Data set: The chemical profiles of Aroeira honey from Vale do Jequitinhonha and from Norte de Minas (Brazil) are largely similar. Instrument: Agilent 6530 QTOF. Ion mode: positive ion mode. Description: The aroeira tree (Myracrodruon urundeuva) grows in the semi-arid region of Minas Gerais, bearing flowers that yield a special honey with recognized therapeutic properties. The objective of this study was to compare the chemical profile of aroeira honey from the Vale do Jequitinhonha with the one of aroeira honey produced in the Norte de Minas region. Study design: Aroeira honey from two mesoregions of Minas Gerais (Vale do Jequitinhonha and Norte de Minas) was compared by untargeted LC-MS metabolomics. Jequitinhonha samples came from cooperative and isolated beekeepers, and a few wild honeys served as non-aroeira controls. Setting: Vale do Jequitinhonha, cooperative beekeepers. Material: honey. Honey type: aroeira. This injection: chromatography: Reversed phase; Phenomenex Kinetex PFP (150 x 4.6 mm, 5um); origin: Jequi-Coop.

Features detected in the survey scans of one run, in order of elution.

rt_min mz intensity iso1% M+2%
5.43 148.040 1.2e3 - -
5.43 371.316 1.1e3 - -
5.44 134.943 1.3e3 - -
5.44 365.107 1.1e3 - -
5.45 129.055 1.7e3 - -
5.45 219.047 1.2e3 - -
5.46 325.272 1.6e3 - -
5.46 123.116 1.1e3 - -
5.47 122.097 4.2e3 - -
5.47 315.157 2.8e3 - -
5.47 125.927 1.9e3 - -
5.47 109.944 1.8e3 - -
5.47 245.079 1.7e3 - -
5.47 255.268 1.6e3 - -
5.47 579.293 1.6e3 - -
5.47 107.069 1.5e3 - -
5.47 441.296 1.3e3 - -
5.47 163.039 1.3e3 - -
5.47 429.241 1.1e3 - -
5.48 392.287 1.4e3 - -
5.49 329.176 2.6e3 30 -
5.49 313.177 1.1e3 - -
5.49 312.144 1.6e3 - -
5.50 456.208 1.7e3 - -
5.50 137.965 1.4e3 - -
5.51 109.029 1.7e3 - -
5.52 110.036 1.3e3 - -
5.53 291.070 2.0e3 - -
5.53 306.083 1.8e3 - -
5.53 174.992 1.2e3 - -
5.53 159.029 1.2e3 - -
5.53 365.138 1.1e3 - -
5.54 110.071 1.7e3 - -
5.54 232.154 2.1e3 - -
5.54 306.080 1.4e3 - -
5.55 116.931 2.1e3 - -
5.55 126.948 1.1e3 - -
5.56 170.997 1.5e3 - -
5.57 142.087 1.6e3 - -
5.58 210.077 1.3e3 - -
5.58 124.075 1.2e3 - -
5.59 232.134 2.8e3 26 -
5.60 579.293 3.2e3 - -
5.60 315.157 3.2e3 - -
5.60 245.081 2.3e3 - -
5.60 279.160 2.2e3 - -
5.60 353.303 2.1e3 - -
5.60 109.944 1.9e3 - -
5.60 122.968 1.8e3 - -
5.60 255.270 1.6e3 - -
5.60 105.035 1.6e3 - -
5.60 109.102 1.6e3 - -
5.60 161.095 1.3e3 - -
5.60 162.103 3.4e3 - -
5.60 103.055 2.1e3 - -
5.60 273.185 2.0e3 - -
5.60 167.034 1.9e3 - -
5.60 261.045 1.3e3 - -
5.60 271.206 1.3e3 - -
5.60 363.112 1.3e3 - -
5.60 273.220 1.1e3 - -
5.60 691.420 1.1e3 - -
5.61 341.267 1.6e3 - -
5.61 392.289 1.5e3 - -
5.61 140.959 1.5e3 - -
5.61 371.316 1.4e3 - -
5.61 135.080 1.2e3 - -
5.62 297.241 4.1e3 - -
5.62 244.943 1.8e3 - -
5.62 126.969 1.4e3 - -
5.62 271.263 1.3e3 - -
5.62 299.162 1.1e3 - -
5.63 127.073 1.2e3 - -
5.63 122.065 1.2e3 - -
5.63 250.088 1.1e3 - -
5.63 222.113 1.1e3 - -
5.63 337.083 1.1e3 - -
5.64 394.303 1.6e3 - -
5.64 339.155 1.3e3 - -
5.65 116.929 1.1e3 - -
5.65 118.067 1.1e3 - -
5.65 250.086 1.2e3 - -
5.66 320.113 1.5e3 - -
5.66 204.058 1.3e3 - -
5.66 441.299 1.3e3 - -
5.66 134.944 1.1e3 - -
5.67 146.060 4.4e3 - -
5.67 229.059 1.4e3 - -
5.68 315.105 1.3e3 - -
5.68 256.121 1.3e3 - -
5.68 322.138 1.1e3 - -
5.68 382.151 1.0e3 - -
5.69 382.145 1.2e3 - -
5.69 339.364 1.1e3 - -
5.69 313.177 1.1e3 - -
5.70 279.159 2.3e3 - -
5.70 254.996 1.2e3 - -
5.70 256.116 1.2e3 - -
5.70 234.150 1.7e3 - -
5.71 232.146 3.3e3 - -
5.71 231.078 1.7e3 - -
5.72 130.065 1.6e3 - -
5.72 384.148 1.1e3 - -
5.73 150.113 1.0e3 - -
5.75 478.389 2.3e3 41 -
5.75 139.007 1.4e3 - -
5.76 316.994 1.3e3 - -
5.76 270.133 1.9e3 - -
5.76 441.298 1.3e3 - -
5.78 365.134 1.1e3 - -
5.80 250.165 4.4e3 25 -
5.80 244.942 2.0e3 - -
5.80 174.990 1.1e3 - -
5.81 120.082 1.6e3 - -
5.81 419.316 1.4e3 - -
5.81 254.138 1.4e3 - -
5.81 133.065 1.4e3 - -
5.81 122.971 1.2e3 - -
5.82 116.931 2.1e3 - -
5.82 170.995 1.1e3 - -
5.83 241.107 2.0e3 - -
5.83 134.942 1.4e3 - -
5.84 102.128 2.1e3 - -
5.84 100.933 2.1e3 - -
5.84 265.023 1.8e3 - -
5.84 365.106 1.5e3 - -
5.84 126.968 1.3e3 - -
5.84 313.090 1.1e3 - -
5.85 166.959 1.4e3 - -
5.86 140.955 1.3e3 - -
5.86 113.024 1.0e3 - -
5.87 322.130 2.4e3 - -
5.87 180.976 1.2e3 - -
5.87 310.127 1.1e3 - -
5.87 339.156 2.1e3 - -
5.88 393.298 4.2e3 - -
5.88 109.944 1.9e3 - -
5.88 325.272 1.7e3 - -
5.88 313.178 1.4e3 - -
5.88 261.045 1.2e3 - -
5.88 298.245 1.2e3 - -
5.88 341.267 1.1e3 - -
5.89 315.157 3.4e3 - -
5.89 329.174 3.0e3 23 -
5.89 297.241 3.0e3 - -
5.89 279.160 1.9e3 - -
5.89 109.103 1.4e3 - -
5.89 371.316 1.2e3 - -
5.89 255.270 1.1e3 - -
5.90 122.966 1.8e3 - -
5.90 124.040 1.6e3 - -
5.90 234.149 1.4e3 - -
5.90 543.183 1.1e3 - -
5.90 273.220 1.0e3 - -
5.91 233.155 1.3e3 - -
5.92 160.076 3.8e3 - -
5.92 177.102 1.4e3 - -
5.92 104.009 1.1e3 - -
5.92 383.145 3.4e3 32 -
5.93 165.054 1.1e3 - -
5.94 224.128 2.4e3 - -
5.94 943.992 1.1e3 - -
5.95 113.964 1.9e3 - -
5.95 429.242 1.3e3 - -
5.95 254.994 1.2e3 - -
5.96 351.118 1.1e3 - -
5.96 123.045 1.0e3 - -
5.97 353.171 1.2e3 - -
5.97 414.270 2.6e3 25 -
5.99 313.091 1.8e3 26 -
6.00 111.044 1.7e3 - -
6.01 174.992 1.4e3 - -
6.01 122.054 1.3e3 - -
6.01 154.976 1.3e3 - -
6.01 129.054 1.1e3 - -
6.02 140.957 1.5e3 - -
6.03 137.964 1.4e3 - -
6.03 141.002 1.3e3 - -
6.03 207.033 1.1e3 - -
6.04 391.285 3.7e3 - -
6.05 266.103 2.2e3 - -
6.07 206.117 2.2e3 - -
6.07 251.168 1.2e3 - -
6.07 166.125 1.1e3 - -
6.07 273.187 1.1e3 - -
6.08 229.157 1.1e3 - -
6.08 511.192 3.2e3 - -
6.08 252.124 1.8e3 - -
6.09 240.943 2.7e3 - -
6.10 179.071 1.5e3 - -
6.11 261.043 1.0e3 - -
6.12 122.097 3.2e3 - -
6.12 149.060 1.8e3 - -
6.12 109.944 1.4e3 - -
6.12 308.113 1.2e3 - -
6.12 116.070 1.1e3 - -
6.14 121.030 3.0e3 - -
6.14 136.062 1.9e3 - -
6.14 490.193 2.2e3 - -
6.14 282.120 2.0e3 - -
6.14 180.104 1.2e3 - -
6.15 282.123 1.5e3 - -
6.15 382.148 1.2e3 - -
6.15 216.980 1.0e3 - -
6.16 282.169 1.6e3 - -
6.17 311.073 2.2e3 - -
6.17 112.956 1.8e3 - -
6.17 108.079 1.3e3 - -
6.17 347.125 1.1e3 - -
6.18 437.161 2.1e3 33 -
6.18 365.135 1.9e3 - -
6.18 324.146 1.5e3 - -
6.19 140.957 1.5e3 - -
6.19 124.042 1.2e3 - -
6.19 173.071 2.5e3 - -
6.19 393.298 2.5e3 - -
6.19 107.050 1.8e3 - -
6.19 318.155 1.6e3 - -
6.19 180.101 1.2e3 - -
6.21 216.121 1.4e3 - -
6.21 273.186 1.2e3 - -
6.21 122.054 1.1e3 - -
6.22 351.122 2.6e3 - -
6.22 166.089 1.3e3 - -
6.23 310.181 2.6e3 - -
6.23 274.107 1.6e3 - -
6.23 220.097 1.5e3 - -
6.23 180.103 1.5e3 - -
6.23 119.050 1.2e3 - -
6.24 246.113 2.8e3 - -
6.24 135.044 1.7e3 - -
6.24 122.968 1.6e3 - -
6.24 275.110 1.4e3 - -
6.24 244.097 1.2e3 - -
6.24 234.149 1.4e3 - -
6.24 110.073 1.3e3 - -
6.25 293.120 3.6e3 - -
6.25 194.118 3.0e3 - -
6.25 312.137 1.7e3 - -
6.26 115.054 1.6e3 - -
6.26 162.087 1.3e3 - -
6.27 131.072 1.9e3 - -
6.27 136.076 1.6e3 - -
6.28 132.081 4.1e3 - -
6.28 279.160 1.6e3 - -
6.28 143.072 1.5e3 - -
6.28 282.132 1.4e3 - -
6.29 206.118 2.7e3 - -
6.29 138.963 1.5e3 - -
6.29 382.146 1.2e3 - -
6.30 301.186 1.2e3 - -
6.30 193.930 1.1e3 - -
6.30 252.123 3.2e3 - -
6.30 323.125 1.8e3 - -
6.30 137.964 1.3e3 - -
6.33 339.155 1.5e3 - -
6.35 140.957 1.6e3 - -
6.35 409.197 4.8e3 25 -
6.35 311.074 4.7e3 - -
6.36 353.302 1.6e3 - -
6.39 134.097 4.1e3 - -
6.39 133.927 1.9e3 - -
6.39 232.098 1.4e3 - -
6.39 162.130 1.2e3 - -
6.39 371.317 1.1e3 - -
6.40 116.931 1.7e3 - -
6.41 135.044 1.8e3 - -
6.41 152.982 1.4e3 - -
6.41 441.800 1.0e3 - -
6.41 120.907 1.0e3 - -
6.42 240.122 1.1e3 - -
6.42 144.981 1.1e3 - -
6.44 136.040 1.4e3 - -
6.44 152.980 1.4e3 - -
6.45 243.941 1.1e3 - -
6.46 297.241 1.4e3 - -
6.46 216.123 1.1e3 - -
6.46 136.074 1.4e3 - -
6.46 245.081 1.2e3 - -
6.48 122.096 3.2e3 - -
6.48 178.123 1.9e3 - -
6.48 121.030 1.9e3 - -
6.48 174.091 1.3e3 - -
6.48 136.079 1.1e3 - -
6.48 388.079 1.1e3 - -
6.49 178.124 1.8e3 - -
6.50 218.079 1.4e3 - -
6.50 652.244 1.2e3 - -
6.50 546.147 1.2e3 - -
6.51 170.996 1.2e3 - -
6.51 283.137 3.2e3 - -
6.51 156.138 2.3e3 - -
6.51 274.108 1.9e3 - -
6.51 133.083 1.5e3 - -
6.51 220.097 1.3e3 - -
6.51 373.105 1.1e3 - -
6.52 208.097 4.1e3 22 -
6.52 276.054 1.8e3 - -
6.52 137.965 1.0e3 - -
6.53 402.063 2.2e3 - -
6.53 133.085 1.5e3 - -
6.53 412.090 1.5e3 - -
6.55 162.091 3.6e3 - -
6.55 418.036 1.7e3 - -
6.55 280.116 1.6e3 - -
6.55 715.195 1.4e3 36 -
6.55 266.131 1.4e3 - -
6.56 144.080 2.0e3 - -
6.56 709.190 1.9e3 41 -
6.56 420.033 1.2e3 - -
6.57 246.113 4.4e3 - -
6.57 127.039 3.1e3 - -
6.57 699.230 2.2e3 - -
6.57 464.063 1.9e3 - -
6.57 164.987 1.6e3 - -
6.57 546.150 1.2e3 - -
6.57 501.158 1.8e3 28 -
6.57 268.119 1.6e3 - -
6.57 150.091 1.4e3 - -
6.57 677.239 1.1e3 - -
6.57 386.144 1.1e3 - -
6.57 298.128 1.1e3 - -
6.58 731.169 2.0e3 - -
6.58 715.200 1.9e3 33 -
6.58 405.173 1.5e3 - -
6.58 341.122 1.2e3 - -
6.59 332.111 4.2e3 - -
6.59 387.163 1.5e3 - -
6.59 694.219 1.4e3 - -
6.59 474.190 1.3e3 - -
6.59 384.098 1.3e3 - -
6.59 244.097 1.3e3 - -
6.59 546.139 1.3e3 - -
6.60 693.218 4.2e3 36 -
6.60 188.068 4.1e3 12 -
6.60 255.982 4.0e3 15 37
6.60 553.145 1.9e3 54 -
6.60 407.068 1.8e3 - -
6.60 382.060 1.6e3 - -
6.60 230.079 1.6e3 - -
6.60 375.124 1.6e3 - -
6.60 101.040 1.6e3 - -
6.60 373.109 1.5e3 - -
6.60 723.195 1.4e3 55 -
6.60 752.150 1.3e3 - -
6.60 211.054 1.2e3 - -
6.60 234.062 1.1e3 - -
6.60 726.217 1.1e3 - -
6.60 381.053 1.0e3 - -
6.60 569.119 1.0e3 - -
6.60 700.233 1.0e3 - -
6.61 148.076 4.5e3 - -
6.61 331.101 3.8e3 - -
6.61 385.085 3.0e3 34 40
6.61 539.158 2.5e3 - -
6.61 279.159 2.2e3 - -
6.61 542.185 2.2e3 - -
6.61 528.144 2.2e3 - -
6.61 701.211 2.2e3 60 -
6.61 117.057 1.7e3 - -
6.61 515.187 1.7e3 41 76
6.61 550.163 1.2e3 - -
6.61 293.179 1.2e3 - -
6.61 108.081 1.1e3 - -
6.61 421.062 1.1e3 - -
6.61 120.650 1.1e3 - -
6.61 314.101 1.0e3 - -
6.62 302.011 2.8e3 - -
6.62 518.214 2.5e3 50 -
6.62 549.163 1.8e3 - -
6.62 572.142 1.6e3 - -
6.62 547.141 1.5e3 - -
6.62 315.106 1.4e3 - -
6.62 578.155 1.3e3 - -
6.62 499.167 1.1e3 - -
6.62 355.127 1.1e3 - -
6.62 473.125 1.1e3 - -
6.62 473.186 4.1e3 - -
6.62 391.096 2.4e3 - -
6.62 311.074 1.7e3 - -
6.62 556.172 1.6e3 - -
6.62 734.189 1.1e3 - -
6.62 753.182 1.1e3 - -
6.63 391.285 3.3e3 38 -
6.63 339.106 3.0e3 - -
6.63 294.125 1.6e3 - -
6.63 419.315 1.1e3 - -
6.64 205.037 1.2e3 - -
6.64 454.172 1.1e3 - -
6.65 385.147 2.1e3 - -
6.66 293.174 1.1e3 - -
6.67 320.125 2.7e3 - -
6.68 302.114 3.9e3 - -
6.68 365.106 2.8e3 - -
6.68 321.143 2.7e3 29 -
6.68 264.168 1.4e3 - -
6.68 140.959 1.4e3 - -
6.68 331.151 1.1e3 - -
6.69 126.947 1.1e3 - -
6.71 143.059 1.6e3 - -
